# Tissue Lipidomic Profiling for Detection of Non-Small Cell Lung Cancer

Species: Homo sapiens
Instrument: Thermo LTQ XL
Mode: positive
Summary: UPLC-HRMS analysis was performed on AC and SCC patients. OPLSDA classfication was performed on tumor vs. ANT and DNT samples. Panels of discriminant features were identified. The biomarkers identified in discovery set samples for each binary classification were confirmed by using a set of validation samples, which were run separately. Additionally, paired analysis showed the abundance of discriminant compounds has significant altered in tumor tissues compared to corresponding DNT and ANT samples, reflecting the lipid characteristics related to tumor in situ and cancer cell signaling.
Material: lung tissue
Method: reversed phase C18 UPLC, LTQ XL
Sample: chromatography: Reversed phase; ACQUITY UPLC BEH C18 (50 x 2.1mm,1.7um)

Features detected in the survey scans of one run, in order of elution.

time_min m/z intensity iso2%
0.58 275.2123 3.0e6 -
0.58 102.1273 1.7e6 -
0.58 137.0455 9.6e5 -
0.58 104.1039 3.9e5 -
0.74 274.2745 7.9e7 -
0.74 318.3004 1.9e7 -
0.74 432.2383 7.5e6 -
0.74 204.1232 6.6e6 -
0.74 112.0865 2.1e6 -
0.74 186.2216 1.1e6 -
0.74 148.0603 8.6e5 -
0.74 393.2857 5.9e5 -
0.74 123.0549 2.6e5 -
0.89 104.1065 1.1e7 -
0.89 296.2584 3.9e6 -
0.89 320.2561 1.3e6 -
0.89 272.2593 3.0e5 -
1.04 112.0864 1.3e6 -
1.35 280.2637 4.9e6 1
1.35 297.2901 9.5e5 -
1.35 526.3131 3.6e5 -
1.65 282.2792 1.5e7 -
1.65 299.3056 2.6e6 -
1.65 105.0417 6.4e5 -
1.81 482.3235 3.3e6 -
2.11 466.3290 1.4e6 -
2.12 558.4366 5.0e6 -
2.12 456.4045 5.4e5 -
2.12 102.1272 3.7e5 -
2.12 482.4196 3.4e5 -
2.13 162.1123 4.3e5 -
2.16 104.1065 6.8e5 -
2.18 184.0733 4.0e5 -
2.20 118.0858 4.4e5 -
2.24 104.1065 4.6e5 -
2.26 716.4016 6.3e5 6
2.26 132.1016 3.2e5 -
2.29 118.0859 2.9e5 -
2.32 567.5823 2.3e6 5
2.33 284.2951 2.1e6 1
2.33 306.2769 2.4e5 -
2.35 593.5982 6.0e6 7
2.35 105.0418 2.4e5 -
2.38 619.6140 1.0e7 9
2.38 310.3105 5.7e6 2
2.38 327.3370 1.0e6 -
2.38 332.2923 1.0e6 1
2.38 641.5949 5.1e5 6
2.42 456.4407 5.6e5 2
2.45 391.2842 5.2e5 -
2.48 552.4019 4.1e5 3
2.56 645.6294 6.0e5 4
2.56 336.3261 4.3e5 2
2.56 456.3682 3.5e5 2
2.64 104.1065 2.5e5 -
2.73 788.5439 2.4e5 3
2.75 102.1272 3.7e5 -
2.75 479.3726 2.6e5 3
2.85 102.1272 3.9e5 -
2.85 118.0858 2.3e5 -
2.89 431.1789 1.2e6 2
2.93 184.0734 3.4e5 -
3.05 102.1272 4.2e5 -
3.10 398.3450 4.4e5 1
3.15 934.6422 7.7e5 12
3.17 102.1273 4.1e5 -
3.26 590.4542 2.7e5 -
3.28 102.1272 4.1e5 -
3.36 586.4679 2.6e5 3
3.41 102.1272 4.1e5 -
3.60 484.4720 5.0e5 2
3.68 675.6776 1.3e7 12
3.68 338.3419 5.4e6 2
3.68 649.6617 2.5e6 7
3.68 355.3684 9.0e5 1
3.68 312.3263 3.3e5 -
3.83 772.5491 2.9e5 -
3.87 102.1272 3.6e5 -
3.87 580.4334 3.2e5 3
3.91 798.5648 2.9e5 22
3.99 642.4370 1.4e6 5
3.99 670.4680 4.3e5 5
4.07 488.3946 9.2e6 5
4.07 516.4254 2.2e6 3
4.07 493.3491 3.9e5 2
4.18 772.5492 3.0e5 4
4.30 798.5647 2.4e5 -
4.38 650.4756 3.1e5 4
4.42 673.5283 4.3e5 5
4.46 592.4699 4.7e5 3
4.53 836.5447 4.4e5 7
4.53 102.1272 4.2e5 -
4.57 670.4685 2.6e6 9
4.57 698.4996 1.1e6 7
4.69 556.5295 6.7e5 3
4.69 512.4670 5.1e5 3
4.69 384.3473 4.7e5 -
4.73 429.3729 1.5e6 2
4.81 431.3520 2.0e6 2
4.81 812.5450 8.3e5 6
4.81 476.4095 4.6e5 2
4.85 102.1272 3.7e5 -
4.85 445.3672 2.5e5 2
4.97 512.5035 1.3e7 6
4.97 102.1272 3.6e5 -
5.00 788.5454 1.9e6 7
5.00 121.1219 2.7e5 -
5.04 462.1463 3.0e5 13
5.08 538.5188 1.1e6 4
5.08 719.5699 2.8e5 7
5.16 429.3728 8.8e5 2
5.16 608.4649 5.8e5 3
5.20 804.5553 1.3e6 7
5.24 670.4684 1.3e6 4
5.27 516.4259 2.6e7 6
5.27 544.4565 3.8e6 4
5.27 1014.8194 8.4e5 13
5.27 521.3797 4.3e5 2
5.35 900.5606 6.5e5 8
5.39 778.5394 5.6e5 -
5.39 717.5541 3.1e5 5
5.42 854.5713 1.8e6 9
5.42 838.5607 9.5e5 7
5.42 782.5608 5.0e5 -
5.42 870.6013 3.8e5 11
5.50 812.5444 4.3e5 -
5.50 102.1272 3.8e5 -
5.54 445.3676 1.2e6 2
5.54 876.5609 6.2e5 8
5.54 1210.8146 5.6e5 23
5.60 675.5451 1.1e7 9
5.66 678.5079 2.7e6 5
5.79 701.5609 2.2e7 10
5.79 754.5396 6.7e6 10
5.79 830.5714 6.2e6 12
5.79 728.5230 1.1e6 5
5.79 814.5597 4.4e5 6
5.85 788.5439 7.4e5 -
5.91 704.5234 3.1e6 6
5.91 698.5008 1.1e6 -
5.91 782.5613 8.8e5 -
5.91 856.5844 3.3e5 -
5.97 790.5610 3.1e6 8
5.97 900.5600 6.1e5 -
5.97 594.4854 4.5e5 -
5.97 764.5437 3.1e5 4
6.03 730.5399 1.7e7 10
6.03 774.5653 4.3e5 -
6.16 806.5714 6.0e7 14
6.16 788.5236 4.8e5 10
6.22 756.5557 2.7e7 12
6.22 1153.7209 3.0e5 -
6.28 780.5558 1.8e7 -
6.28 369.3515 9.2e5 -
6.28 812.5429 8.1e5 -
6.28 677.5596 7.9e5 6
6.28 237.0915 5.1e5 -
6.28 738.5074 5.1e5 5
6.28 121.1219 3.7e5 -
6.28 311.0135 2.6e5 -
6.28 177.0338 2.5e5 -
6.35 840.5744 2.8e5 -
6.41 689.5602 3.9e6 6
6.41 1192.8030 8.8e5 -
6.41 692.5224 5.1e5 -
6.41 856.5842 3.6e5 -
6.47 782.5713 6.7e7 14
6.47 783.5979 2.7e5 -
6.53 536.1652 1.2e6 17
6.53 876.5598 9.3e5 -
6.53 764.5592 4.3e5 -
6.53 102.1272 3.8e5 -
6.53 782.5273 3.1e5 15
6.59 1194.8206 3.8e6 22
6.59 768.5556 2.6e6 7
6.59 902.5767 2.6e6 9
6.59 764.5240 1.5e6 7
6.65 718.5388 7.8e5 6
6.65 715.5753 2.9e5 -
6.72 572.4883 2.9e6 -
6.72 738.5285 4.9e5 -
6.72 794.5684 4.5e5 9
6.72 784.5121 4.2e5 -
6.78 544.4574 2.6e7 6
6.78 788.5444 1.8e6 4
6.78 814.5584 7.0e5 6
6.78 1070.8814 6.5e5 -
6.78 766.5745 5.7e5 -
6.78 822.5998 4.9e5 10
6.78 810.5268 3.3e5 -
6.84 790.5758 4.1e6 -
6.84 758.5616 3.0e6 -
6.84 852.5600 1.0e6 7
6.84 772.5276 5.2e5 10
6.90 719.5709 2.3e6 6
6.90 540.5352 2.3e6 3
6.90 878.5763 2.0e6 8
6.96 806.5715 4.8e7 24
6.96 744.5556 5.3e6 7
6.96 740.5242 2.3e6 5
6.96 848.6154 4.1e5 11
7.03 760.5135 1.3e6 5
7.08 832.5860 7.7e6 13
7.08 858.6012 1.8e6 9
7.08 770.5705 1.7e6 6
7.08 722.5121 2.5e5 9
7.14 764.5465 6.0e6 7
7.14 792.5914 5.6e6 10
7.14 786.5290 7.0e5 6
7.19 790.5624 3.4e6 -
7.19 510.4878 2.6e6 -
7.19 792.6313 2.7e5 -
7.19 794.5691 2.6e5 -
7.25 766.5741 1.4e6 7
7.25 750.5639 2.9e5 32
7.32 536.5033 8.0e5 -
7.38 706.5393 3.5e7 10
7.38 1409.1095 3.0e6 24
7.38 1412.0714 8.5e5 -
7.38 703.5474 4.5e5 -
7.38 703.5995 4.1e5 11
7.38 1414.0737 3.0e5 -
7.44 703.5773 7.6e7 10
7.44 1406.1463 3.1e6 27
7.44 1488.1021 5.9e5 36
7.50 1485.1406 3.6e6 32
7.50 748.5279 1.1e6 9
7.50 1435.1213 5.1e5 31
7.56 782.5719 9.4e7 14
7.56 764.5236 4.4e5 8
7.56 173.9073 3.6e5 -
7.59 782.6073 6.6e5 17
7.59 782.5316 3.9e5 13
7.65 862.6244 8.1e5 13
7.66 808.5863 3.8e7 14
7.66 790.5374 4.5e5 -
7.68 729.5926 3.7e6 8
7.69 722.5129 4.1e5 -
7.71 732.5264 3.9e5 -
7.74 732.5558 5.3e7 11
7.74 790.5748 3.2e6 14
7.74 1464.1017 1.1e6 36
7.76 732.5922 2.4e5 11
7.78 816.5877 3.0e5 -
7.79 834.6019 5.8e6 10
7.79 1490.1189 2.9e6 35
7.84 759.6166 2.5e5 -
7.85 758.6347 3.3e5 20
7.88 758.5370 1.1e6 -
7.88 758.6081 8.9e5 -
7.91 758.5717 1.5e8 12
7.91 168.4624 1.1e6 -
7.91 168.5738 1.0e6 -
7.91 168.6852 4.1e5 -
7.94 758.5033 4.0e5 -
7.95 758.6234 5.2e5 -
7.95 758.5194 4.3e5 11
7.95 759.5442 3.8e5 -
7.95 758.6457 3.6e5 -
7.95 762.5781 2.4e5 -
7.97 759.5969 5.1e5 -
7.98 758.4959 2.5e5 18
8.01 758.6154 5.3e5 -
8.01 171.3530 4.4e5 -
8.01 758.5109 3.3e5 -
8.04 171.4645 4.1e5 -
8.05 784.5493 4.0e5 14
8.05 785.5653 3.2e5 -
8.05 785.6144 2.8e5 -
8.08 784.5861 7.3e7 13
8.10 758.5485 4.1e5 -
8.12 836.5433 1.5e6 -
8.12 700.5721 4.2e5 10
8.12 784.5530 4.1e5 -
8.14 1498.0854 5.5e5 -
8.14 720.5541 4.5e5 -
8.17 740.5244 9.1e6 8
8.17 818.6056 2.3e6 9
8.21 766.5413 8.6e6 9
8.24 808.5862 5.3e6 -
8.25 854.5751 8.3e5 10
8.25 796.5841 4.0e5 12
8.27 705.5919 2.3e7 9
8.27 810.6013 1.6e7 11
8.28 809.5892 2.6e6 -
8.30 690.5436 3.9e5 -
8.36 904.5931 6.7e6 11
8.36 610.1844 2.6e6 23
8.36 100.5118 3.8e5 -
8.40 769.5832 5.6e5 -
8.44 766.5751 4.2e7 13
8.47 1486.1202 3.2e5 44
8.49 766.6068 2.5e5 -
8.50 748.5295 6.3e6 9
8.50 740.5446 1.4e6 -
8.52 784.5622 2.6e5 11
8.54 720.5551 1.1e7 9
8.56 792.5903 1.0e7 -
8.59 774.5441 1.8e6 7
8.62 767.5592 3.9e5 -
8.63 717.5914 4.6e6 7
8.63 812.6060 9.2e5 -
8.68 746.5710 7.4e6 7
8.68 716.5245 6.3e6 7
8.68 822.5995 4.1e5 12
8.68 816.5735 4.0e5 13
8.69 796.5865 8.8e6 10
8.69 767.5647 1.7e6 -
8.69 1492.0673 2.5e5 13
8.70 572.4886 2.8e6 5
8.70 692.5591 6.4e5 9
8.73 772.5860 2.3e6 -
8.73 716.5582 1.3e6 -
8.73 1491.0629 2.9e5 -
8.75 818.6045 6.0e5 6
8.76 742.5405 1.3e7 9
8.76 886.6321 8.9e5 13
8.76 1484.0682 3.2e5 46
8.76 1234.9340 2.7e5 34
8.78 792.5760 1.9e6 -
8.81 708.5116 5.1e5 -
8.82 680.4815 2.0e7 10
8.82 1342.9304 4.2e6 28
8.83 663.4542 2.4e6 -
8.83 794.5817 2.9e5 -
8.85 1457.0531 6.8e5 53
8.85 1431.0380 6.8e5 48
8.86 768.5918 3.8e7 13
8.88 794.6070 4.1e7 13
8.95 742.5757 1.5e7 -
8.96 121.1219 3.0e5 -
9.02 762.5293 1.2e6 7
9.02 838.5578 3.5e5 -
9.04 766.5397 3.0e5 -
9.05 812.5450 4.6e6 8
9.05 880.5915 1.7e6 9
9.05 789.5469 2.8e5 -
9.08 798.6009 6.6e5 10
9.09 718.5753 1.2e6 -
9.09 658.5403 3.2e5 -
9.12 772.5867 1.4e7 11
9.12 820.6218 2.2e6 9
9.14 834.6020 1.6e7 -
9.15 810.6025 2.2e7 14
9.15 1496.1047 2.5e5 -
9.20 836.6133 4.9e6 -
9.20 813.6088 3.6e5 -
9.20 780.5894 2.9e5 9
9.20 1497.1074 2.4e5 -
9.21 862.6310 4.2e5 -
9.25 837.6193 1.7e6 3
9.34 744.5915 1.2e7 10
9.36 724.5295 2.4e7 12
9.36 1448.0518 2.9e6 32
9.36 792.5889 6.3e5 -
9.37 1468.1106 4.5e5 34
9.40 770.6065 1.0e7 11
9.40 1494.1263 5.5e5 41
9.41 1475.0697 2.0e6 -
9.41 727.5365 2.9e5 -
9.46 1476.0709 7.3e5 -
9.47 1474.0667 2.2e6 -
9.55 538.5194 1.6e7 7
9.55 750.5444 1.5e7 11
9.55 768.5905 2.5e6 -
9.55 1076.0331 1.6e6 19
9.55 520.5084 9.3e5 5
9.56 862.6313 4.7e5 -
9.58 754.5365 2.5e5 11
9.59 796.6208 8.9e5 9
9.60 776.5578 5.2e5 9
9.60 1272.0818 4.0e5 33
9.62 788.5446 4.9e6 7
9.62 1484.1071 1.4e6 34
9.62 1458.0904 4.9e5 35
9.63 780.5891 4.1e5 8
9.65 634.5405 7.3e5 8
9.66 734.5360 4.4e5 -
9.71 163.2404 7.4e5 -
9.73 734.6108 5.1e5 -
9.73 163.3518 3.1e5 -
9.75 163.1290 9.8e5 -
9.75 734.5259 2.9e5 -
9.76 163.2404 8.8e5 -
9.78 734.5718 1.4e8 11
9.78 1468.1368 1.6e7 40
9.81 163.2404 8.1e5 -
9.86 734.6222 2.9e5 -
9.88 1494.1516 9.4e6 35
9.88 166.0196 5.0e5 -
9.88 166.1310 4.3e5 -
9.89 734.5189 3.6e5 -
9.91 735.5519 2.7e5 -
9.96 810.5766 3.1e5 -
9.98 760.5867 8.2e7 12
9.98 1460.1052 3.9e5 38
9.98 761.5636 2.7e5 -
9.99 700.5280 1.1e6 9
10.02 836.6156 9.0e5 -
10.02 813.6088 7.5e5 -
